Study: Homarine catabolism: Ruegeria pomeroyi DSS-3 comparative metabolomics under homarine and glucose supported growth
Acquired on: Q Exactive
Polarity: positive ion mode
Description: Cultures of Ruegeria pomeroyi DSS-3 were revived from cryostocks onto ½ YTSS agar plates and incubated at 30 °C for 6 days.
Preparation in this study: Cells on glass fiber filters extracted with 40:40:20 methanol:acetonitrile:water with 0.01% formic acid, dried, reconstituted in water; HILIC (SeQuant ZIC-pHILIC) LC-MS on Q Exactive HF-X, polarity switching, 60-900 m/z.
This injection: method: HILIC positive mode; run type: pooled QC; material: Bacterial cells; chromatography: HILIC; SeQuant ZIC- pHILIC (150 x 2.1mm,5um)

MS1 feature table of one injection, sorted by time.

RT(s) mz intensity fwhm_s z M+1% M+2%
845 131.0815 4.4e4 2 - - -
845 140.0817 4.3e4 1 - - -
845 181.0112 3.4e4 2 - - -
845 126.0663 3.2e4 1 - - -
845 112.0871 3.2e4 1 - - -
845 109.0763 3.0e4 2 - - -
845 100.0509 2.8e4 1 - - -
845 147.0763 2.7e4 1 - - -
845 119.0826 2.6e4 1 - - -
845 124.0998 2.1e4 1 - - -
845 210.0581 2.0e4 31 - - -
846 80.0500 5.2e4 9 - - -
846 767.0459 2.4e4 8 1 21 -
846 766.4928 2.1e4 9 1 55 -
846 712.1290 2.0e4 12 - - -
847 235.9504 3.1e4 12 - - -
847 481.9032 2.7e4 10 - - -
847 460.9820 3.4e4 6 - - -
847 765.4942 2.8e4 10 - - -
847 100.0761 9.2e4 14 - - -
847 232.9907 5.1e4 7 - - -
847 134.0247 4.6e4 8 - - -
848 138.0912 5.2e4 57 - - -
848 218.9745 4.7e4 16 - - -
848 366.9091 3.3e4 11 - - -
848 60.0581 9.9e4 10 1 9 -
848 179.0095 3.5e4 9 - - -
848 881.4865 2.7e4 7 1 37 -
848 115.1232 3.4e4 113 - - -
848 575.9763 5.7e4 6 - - -
848 292.9417 4.8e4 13 - - -
848 134.0271 4.6e4 9 - - -
849 480.0043 1.0e5 6 - - -
849 712.9522 2.8e4 9 - - -
849 822.9908 1.5e5 7 1 27 34
849 69.0454 5.6e4 1 - - -
849 103.0869 4.5e4 1 - - -
849 482.9646 4.3e4 9 - - -
849 89.0714 4.2e4 1 - - -
849 597.9585 3.9e4 10 - - -
849 364.0129 2.9e4 7 - - -
849 117.0661 2.7e4 1 - - -
849 117.1024 2.7e4 1 - - -
849 127.0866 2.6e4 2 - - -
849 345.9884 2.6e4 6 - - -
849 129.1023 2.1e4 1 - - -
849 99.0920 2.0e4 2 - - -
849 249.0199 5.2e4 8 - - -
849 153.9569 3.1e4 11 - - -
849 479.0079 3.0e4 7 - - -
849 252.9768 1.4e5 12 - - -
849 365.0104 1.1e5 7 - - -
849 367.9706 6.0e4 10 - - -
849 116.0014 3.5e4 8 - - -
849 333.9682 3.3e4 11 - - -
849 880.4876 2.7e4 10 - - -
849 650.5000 1.9e4 9 - - -
850 136.1120 1.2e5 211 - - -
850 256.2632 2.0e4 39 - - -
852 244.0234 2.3e4 17 - - -
853 260.0010 9.8e4 17 - - -
855 97.0764 1.5e5 1 - - -
855 111.0919 1.3e5 1 - - -
855 103.0869 8.1e4 1 - - -
855 126.1027 6.9e4 1 - - -
855 117.0660 5.1e4 1 - - -
855 117.1024 5.0e4 1 - - -
855 129.1023 4.3e4 1 - - -
855 115.0868 4.2e4 1 - - -
855 109.0763 4.2e4 1 - - -
855 127.0866 4.0e4 1 - - -
855 140.0817 3.0e4 1 - - -
855 112.0871 2.4e4 1 - - -
855 99.0920 2.3e4 1 - - -
855 143.0813 2.2e4 2 - - -
855 161.0921 2.0e4 2 - - -
855 100.0509 2.0e4 1 - - -
858 248.0763 4.5e4 7 - - -
860 87.0922 1.1e5 1 - - -
860 97.0764 6.7e4 1 - - -
860 111.0919 6.0e4 1 - - -
860 103.0869 3.7e4 1 - - -
860 117.1024 2.9e4 1 - - -
860 117.0661 2.6e4 1 - - -
860 141.0737 2.3e4 1 - - -
860 115.0868 2.1e4 2 - - -
860 95.0244 6.6e4 279 - - -
861 136.0617 1.0e5 20 - - -
861 215.0808 9.5e4 9 - - -
862 372.9261 2.2e4 7 - - -
862 176.9614 2.4e4 25 - - -
863 136.0617 1.0e5 7 - - -
863 119.0686 4.3e4 183 - - -
864 141.0003 6.3e4 163 - - -
864 257.9322 6.2e4 11 - - -
864 240.9056 1.9e4 14 - - -
865 158.9124 5.1e4 46 - - -
865 382.8366 3.3e4 14 - - -
865 220.9157 5.0e4 30 - - -
866 183.9650 7.0e4 45 - - -
866 338.9237 1.9e4 17 - - -
866 262.8877 1.4e5 23 - - -
867 278.8616 5.3e4 19 - - -
867 229.1989 2.6e4 622 - - -
868 100.0761 8.0e4 39 - - -
869 190.1072 7.7e4 109 - - -
873 239.9224 2.3e4 78 - - -
874 180.8943 5.4e4 111 - - -
874 240.9565 3.8e4 69 - - -
874 284.8696 2.8e4 25 - - -
875 148.1057 1.5e5 9 - - -
876 148.0603 1.5e5 26 - - -
876 103.0869 1.3e5 1 - - -
876 126.1026 9.2e4 1 - - -
876 75.0559 8.5e4 20 - - -
876 117.0661 8.4e4 1 - - -
876 117.1024 8.4e4 1 - - -
876 98.0717 6.7e4 1 - - -
876 113.0711 6.7e4 1 - - -
876 115.0868 6.6e4 1 - - -
876 69.0454 6.4e4 1 - - -
876 129.1023 6.1e4 1 - - -
876 109.0763 5.9e4 1 - - -
876 85.0766 5.8e4 1 - - -
876 127.0866 5.5e4 1 - - -
876 99.0920 4.9e4 1 - - -
876 124.0870 4.9e4 1 - - -
876 113.1075 4.8e4 1 - - -
876 99.0557 4.7e4 1 - - -
876 140.0817 4.3e4 1 - - -
876 161.0920 3.5e4 1 - - -
876 73.0766 3.4e4 1 - - -
876 122.0714 3.4e4 2 - - -
876 112.0872 3.4e4 1 - - -
876 126.0662 3.2e4 1 - - -
876 143.0814 3.0e4 2 - - -
876 124.1001 2.6e4 2 - - -
876 100.0509 2.5e4 1 - - -
876 248.0215 2.0e4 1 - - -
876 146.0924 2.0e4 2 - - -
876 150.1025 2.0e4 1 - - -
877 198.9434 2.0e4 45 - - -
877 204.9128 1.9e4 138 - - -
880 136.0617 9.5e4 33 - - -
880 105.0743 3.4e4 142 - - -
884 130.0499 9.5e4 4 - - -
884 84.0449 4.1e4 7 - - -
885 109.0763 2.4e4 2 - - -
885 69.0454 1.4e5 1 - - -
885 97.0764 1.3e5 1 - - -
885 75.0559 1.3e5 23 - - -
885 103.0869 1.3e5 1 - - -
885 111.0919 1.1e5 1 - - -
885 85.0765 9.7e4 1 - - -
885 89.0714 9.3e4 1 - - -
885 73.0767 8.8e4 2 - - -
885 117.0661 8.3e4 1 - - -
885 126.1026 7.4e4 1 - - -
885 133.0277 7.0e4 1 - - -
885 98.0717 6.9e4 2 - - -
885 113.0712 6.8e4 1 - - -
885 117.1025 6.5e4 1 - - -
885 115.0868 6.2e4 1 - - -
885 76.0763 6.2e4 1 - - -
885 102.0665 6.1e4 1 - - -
885 99.0557 5.9e4 1 - - -
885 127.0867 5.5e4 1 - - -
885 99.0920 4.5e4 2 - - -
885 129.1023 4.2e4 1 - - -
885 147.0763 3.8e4 2 - - -
885 161.0920 3.4e4 1 - - -
885 140.0817 3.2e4 2 - - -
885 114.0664 3.0e4 2 - - -
885 112.0871 2.9e4 2 - - -
885 145.0970 2.7e4 1 - - -
885 100.0509 2.7e4 2 - - -
885 146.0925 2.7e4 1 - - -
885 126.0663 2.5e4 2 - - -
885 128.0818 2.5e4 2 - - -
885 143.0813 2.2e4 2 - - -
885 129.0659 2.2e4 2 - - -
885 103.0506 2.0e4 2 - - -
889 80.0501 5.2e4 53 1 8 -
891 105.0426 3.0e4 36 - - -
892 64.0165 4.2e4 48 - - -
893 87.0922 1.1e5 1 - - -
893 123.0554 3.4e4 30 - - -
893 117.0660 2.1e4 1 - - -
898 261.1207 2.3e4 48 - - -
903 87.0922 6.8e4 2 - - -
903 117.0661 2.2e4 3 - - -
903 102.1281 6.0e4 292 - - -
907 136.0617 7.8e4 5 - - -
908 100.0761 7.7e4 22 - - -
919 234.0768 5.1e4 152 - - -
924 98.0716 1.6e5 1 - - -
924 85.0765 1.5e5 1 - - -
924 75.0559 1.5e5 34 - - -
924 148.0603 1.5e5 1 - - -
924 115.0867 1.4e5 1 - - -
